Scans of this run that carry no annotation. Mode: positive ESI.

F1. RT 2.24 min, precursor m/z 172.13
153.9502 100
113.9463 47
154.9374 17
112.0068 10
139.8817 6
127.9930 5
88.9207 5
96.0143 5
89.9558 4
126.0207 3
135.9876 3

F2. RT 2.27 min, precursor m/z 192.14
174.0035 100
155.9856 14
174.8981 11
116.0235 4

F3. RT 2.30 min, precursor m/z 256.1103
166.8670 100
238.0012 90
87.8903 42
238.9253 22
138.9077 21
220.1102 14
210.0662 11
212.0777 11
223.9180 9
211.0201 6
195.9996 6
228.0492 5
208.0659 4
226.0516 4
221.1163 3
212.9850 3
184.8836 3
197.9335 3
196.8432 3
181.8842 3

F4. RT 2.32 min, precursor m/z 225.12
206.9937 100
178.9661 62
207.9354 30
124.9251 23
197.0207 13
180.9333 12
164.8929 10
180.0305 8
192.8775 7
162.9857 6
165.9786 6
182.9054 6
138.9238 5
160.9705 5
181.9063 5
151.0522 4
189.0207 4
148.9518 4
176.9945 4
195.0029 4
152.1131 4
136.9295 4
96.9081 3
135.0909 3
133.0703 3

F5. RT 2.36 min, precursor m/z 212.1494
193.9706 100
194.9835 72
169.9276 17
166.0298 11
180.0430 9
125.9059 5
183.9726 5
136.0005 4
152.0208 4
168.0670 3

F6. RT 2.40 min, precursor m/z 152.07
134.9420 100
95.9728 31
133.8915 20
123.9698 14
110.0167 13
103.8984 10
90.9832 7
122.0346 6

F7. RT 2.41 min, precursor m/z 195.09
88.8860 100
132.9344 97
176.9580 54
150.9267 21
137.8951 17
106.9281 11
91.8623 5
178.0004 3
148.9309 3

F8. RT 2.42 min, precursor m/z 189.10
170.9426 100
171.9381 66
156.8812 34
160.9669 11
129.0141 9
143.9444 9
144.9819 9
129.9047 8
97.9013 8
124.9776 8
102.0145 7
147.0516 6
107.0262 6
126.8465 6
152.9192 5
128.1140 4
160.0067 4
89.9087 4
81.0031 3
157.8729 3
146.1720 3

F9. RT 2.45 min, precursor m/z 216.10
120.8804 100
95.8904 46
198.8719 29
197.9448 22

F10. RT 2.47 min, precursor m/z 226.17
208.0286 100
195.0189 43
169.9585 35
183.9792 30
208.9421 30
148.8899 17
179.8994 15
194.0322 9
182.9360 8
166.0183 8
113.9159 7
115.9249 6
141.9498 5
139.9821 4
198.0527 4
107.9545 4
168.0612 4
163.9498 4
190.9272 4
182.1225 4
97.9684 3
180.8475 3

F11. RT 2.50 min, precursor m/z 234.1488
146.8980 100
215.9927 69
216.8492 33
71.9383 29
99.9166 21
132.9361 12
85.9496 12
187.9091 11
118.9145 10
198.9660 8
190.0283 6
175.9774 6
174.9096 5
206.0594 5
174.0439 4
191.9297 4
189.0159 4
147.9052 4
201.8941 4
197.8974 4
171.9540 4
204.0427 3

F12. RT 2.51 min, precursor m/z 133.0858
117.0373 100
107.1053 41
102.9883 28
89.0844 24
58.9551 22
120.0363 10
93.9167 5
90.9167 4

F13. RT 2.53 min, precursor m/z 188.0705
169.9466 100
170.9140 50
160.0062 19
155.9624 19
160.9500 16
145.9022 10
113.9054 10
127.8892 10
122.8723 10
152.0105 6
124.8699 4
142.0640 4
173.0170 4
142.9456 4
118.0462 4
128.9517 3

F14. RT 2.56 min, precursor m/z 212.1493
193.9444 100
194.9674 70
183.9555 46
169.9644 32
166.0265 13
179.9296 11
125.8841 9
166.9884 8
139.9443 7
152.0759 5
154.0494 4
140.9609 4
167.9612 4

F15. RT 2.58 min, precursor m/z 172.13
153.9192 100
127.9201 82
154.8816 34
139.8503 22
110.0424 14
125.9983 13
111.0474 13
129.9330 9
112.0272 8
88.9934 6
113.8822 6
89.9860 5
143.9892 4

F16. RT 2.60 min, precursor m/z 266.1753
144.9301 100
250.0393 86
190.9030 77
250.8471 57
235.9559 43
226.0027 29
208.0039 19
209.0008 16
162.8974 16
232.0353 15
223.9894 10
189.9866 10
164.9898 9
239.9911 8
178.9271 8
224.9358 8
115.9039 7
163.9654 6
222.9648 6
222.0169 5
152.0331 5
192.0450 5
206.0405 4
181.9313 4
209.8860 4
232.9581 4
117.0271 4
180.9328 3
145.8746 3

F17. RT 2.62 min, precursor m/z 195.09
176.9455 100
137.8987 59
132.9368 55
88.9575 40
178.0357 31
166.9612 21
150.9327 16
148.9341 14
96.8968 13
134.9474 11
152.9641 9
162.8604 8
130.9749 8
133.9340 7
151.9628 7
106.9415 7
136.0564 6
153.9557 6
150.0388 6
111.9341 6
110.8712 5
110.0324 5
112.9343 4
165.0850 4
124.0058 4
163.9586 4
127.0121 3

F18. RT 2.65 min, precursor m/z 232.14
213.9971 100
112.9356 80
214.9427 58
186.9505 49
110.9573 42
93.0040 31
97.9327 23
158.8671 21
187.9713 18
203.9941 17
139.0044 13
174.0761 13
188.9123 12
173.1076 12
96.9096 10
196.9087 10
149.0115 10
186.0110 10
93.9684 9
135.9867 9
216.8662 8
146.0217 8
80.8685 8
174.9920 8
125.9145 8
142.9329 6
199.9172 6
190.0250 5
147.0873 5
119.0301 5
151.9694 5
196.0398 4
168.0556 4
131.9802 4
105.9631 4
147.8476 4

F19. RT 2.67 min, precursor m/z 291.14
272.9854 100
247.1113 29
276.0755 27
273.9507 24
259.0545 18
205.0846 12
245.0330 11
231.0084 10
248.9904 9
246.0309 8
263.0208 6
216.9488 6
218.9260 5
229.0150 5
161.9498 5
193.0859 4
256.0491 4
232.0193 4
201.0851 4
205.9596 4
262.1212 4
226.9908 4
248.0021 3
260.0610 3

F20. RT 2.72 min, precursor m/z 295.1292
277.9495 100
251.0003 93
276.9637 72
179.9944 32
248.9659 7
231.9769 7
259.0529 4
233.0275 4
263.0888 4
249.9987 4

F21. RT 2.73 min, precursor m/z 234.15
216.0292 100
216.9070 36
198.9274 17
206.0899 16
146.8753 14
174.0812 14
190.0327 10
187.9905 9
152.0179 8
175.0331 6
135.0003 6
201.9961 5
176.0306 5
147.9654 4
198.0462 4
71.9020 4
169.8659 3
119.0485 3
192.0711 3
148.9476 3
127.9680 3

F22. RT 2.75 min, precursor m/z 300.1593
214.9588 100
282.0421 58
224.9801 40
242.9545 38
182.9772 25
283.0120 21
186.9604 14
198.9496 13
192.9744 10
160.9434 8
164.9943 7
174.9912 7
267.0468 6
253.0043 6
269.0030 6
220.9296 6
264.9530 5
240.9718 5
250.9978 5
210.9358 5
208.9980 5
155.0599 4
190.9680 4
213.0138 4
254.1187 3
197.0323 3
218.9882 3
222.9381 3

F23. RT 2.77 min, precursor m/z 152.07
134.9131 100
90.8908 63
133.8986 17
123.9107 10
109.9727 6

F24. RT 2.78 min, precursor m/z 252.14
234.0325 100
162.9265 62
234.9186 22
223.9952 22
165.9297 14
205.9789 14
192.0306 9
208.1282 8
219.9470 8
89.9556 7
143.0021 6
190.0175 5
193.0454 5
152.0228 5
180.0468 4
143.9842 4
207.0189 4
120.0278 4
164.9075 4
87.9299 3
190.9635 3

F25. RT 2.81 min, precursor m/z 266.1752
144.9062 100
190.9221 63
223.9163 42
249.9735 35
162.9471 17
250.9848 12
164.8466 7
231.9541 5
207.9776 5
237.9573 5
205.9422 4
236.0446 4
208.8877 3
133.0359 3
221.8890 3

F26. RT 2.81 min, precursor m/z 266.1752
145.0648 100
224.0921 68
191.0705 48
163.0754 46
206.0814 29
250.1064 10
165.0544 10
166.0844 8
159.7973 8
90.0871 7
136.0849 7
69.9030 7
61.9929 7
133.9814 6
190.0033 6
206.1098 6

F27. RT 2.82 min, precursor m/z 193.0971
176.9127 100
137.8780 49
166.9497 17
177.9644 17
163.9583 15
162.8224 14
88.9586 14
133.0241 13
135.9529 11
148.9905 11
152.9241 10
69.9469 8
111.9732 8
149.9922 7
134.9702 6
150.9548 5
124.9004 5
164.9050 5
130.9778 5
127.0565 4
107.0012 4
136.8804 4
165.8798 4
154.0501 4
139.0064 4
80.9673 4

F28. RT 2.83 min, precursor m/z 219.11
200.9315 100
201.8873 44
187.9334 20
132.9970 19
172.9342 19
190.9627 19
114.9172 18
136.8894 14
203.0334 10
159.0035 10
113.9394 10
176.9880 10
175.9497 10
175.0297 9
186.8988 9
163.0774 8
161.9693 8
146.9790 8
203.9170 8
77.9912 7
159.9433 6
150.9941 5
155.0853 5
173.9325 5
161.0142 4
149.0213 4
189.1019 4
183.9451 3
190.0757 3
121.0821 3

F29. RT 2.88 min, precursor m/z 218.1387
202.8896 100
201.9824 71
174.0849 16
177.9753 14
160.0254 10
135.9653 10
191.9238 10
175.9366 8
184.8723 8
164.0233 7
187.9249 6
148.0087 6
162.0628 6
114.0908 6
177.0722 5
175.0313 4
145.9145 3
116.0674 3
133.9900 3
205.0547 3
85.9334 3

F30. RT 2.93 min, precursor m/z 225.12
206.9907 100
197.0573 30
207.8473 19
178.9719 16
164.9763 13
127.9863 11
183.0487 10
180.0067 10
153.0718 7
192.9707 7
169.0371 5
163.0515 5
124.9200 5
181.1083 5
137.0317 5
126.0140 4
99.8942 4
138.8551 4
155.0288 3
151.8962 3

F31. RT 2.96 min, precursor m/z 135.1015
88.8625 100
117.0291 53
72.8359 29
58.8787 7

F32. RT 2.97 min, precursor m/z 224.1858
207.9184 100
184.0462 37
169.9137 35
182.8728 31
208.9025 24
179.8701 17
196.9221 14
197.9737 11
194.0813 10
166.0283 9
189.9652 7
153.8811 7
142.0344 6
182.0325 5
181.0871 5
152.0540 4
178.0325 4
211.0004 4
140.9724 4
168.0141 3
140.0930 3

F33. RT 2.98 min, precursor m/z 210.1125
193.9501 100
194.9493 45
169.9139 36
166.0095 11
184.0999 11
163.8795 11
179.9052 10
125.8811 9
151.9769 9
175.8681 9
166.9957 6
167.9050 4
154.9413 4
182.9381 4
152.9353 4
149.8479 4
141.9054 3
163.0421 3
123.9530 3
153.8656 3
155.9945 3
105.9921 3

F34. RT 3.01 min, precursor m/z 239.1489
132.8852 100
220.9603 50
88.8868 35
176.8712 22
194.9567 22
181.9848 14
221.9860 14
150.8618 10
192.9020 6
206.9680 5
178.9957 5
125.8604 4
211.0361 4
179.9315 4
194.0604 4
203.0681 3
166.9483 3

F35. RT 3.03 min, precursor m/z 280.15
261.9574 100
262.9774 39
247.9968 31
207.9442 23
233.9451 17
202.9092 16
220.0385 15
235.9344 12
243.9716 12
205.9557 9
220.9619 7
180.9282 7
235.0072 7
191.0406 7
216.1220 7
187.9900 6
193.8906 6
252.0077 6
217.9712 5
189.9147 5
211.9803 5
156.9591 5
163.9977 5
237.9857 4
185.1061 4
192.0024 4
221.9041 4
171.9643 4
164.8660 4
237.0236 4
176.9595 3
150.0069 3
250.0808 3

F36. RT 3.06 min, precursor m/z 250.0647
155.8711 100
231.9541 80
183.9374 63
232.9787 12
107.8777 10
203.9362 10
156.9274 9
191.9777 8
205.9794 6
222.0461 6
85.9463 5
165.0134 5
189.9160 4
94.9248 4
91.9087 4
213.9225 4
164.0049 3
179.9967 3
218.0112 3

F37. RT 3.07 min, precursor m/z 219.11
201.0098 100
201.8725 39
114.9593 19
172.9372 17
129.9531 16
173.9279 13
191.0091 13
158.9803 11
159.9015 9
176.8844 9
203.0012 8
136.9192 8
175.0084 7
133.0214 6
147.0858 5
113.9248 5
121.0147 5
163.1402 5
188.0701 5
175.9125 5
160.9319 5
204.0963 5
148.8301 5
161.9144 5
154.9464 4
146.0259 4
132.0346 4
183.8981 3
190.0155 3

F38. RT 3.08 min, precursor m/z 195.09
176.9250 100
137.9803 59
166.9793 35
152.9335 33
149.0409 31
132.8466 24
88.9667 22
96.9846 11
177.9555 10
126.9381 10
151.0688 9
163.0188 6
134.9633 6
136.9884 5
138.8538 4
122.9598 4
152.0166 4
135.8626 3
109.9420 3
124.9836 3
104.9273 3

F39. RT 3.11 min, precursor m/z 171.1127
153.8899 100
88.8738 33
152.9273 23
110.9395 5
142.9761 3
138.9749 3

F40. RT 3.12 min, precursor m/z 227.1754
211.9273 100
210.9031 69
196.9451 29
183.9340 12
182.9188 11
192.9874 7
200.9918 5
187.0294 5
168.8988 5
150.8347 4
166.9334 4
194.0177 4
164.9743 4
184.9480 3
138.9305 3

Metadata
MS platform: LTQ Orbitrap XL
Study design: Non-target screening of polar organic contaminants in Swiss wastewater effluent using high resolution MS/MS.
Preparation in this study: LC-HRMS/MS on LTQ Orbitrap XL, positive electrospray ionization mode.
Sample: material: wastewater effluent; method: positive mode, LTQ Orbitrap XL
Title: Characterising Swiss Wastewater with HR-MS/MS 2014
Keywords: Wastewater effluent
Repository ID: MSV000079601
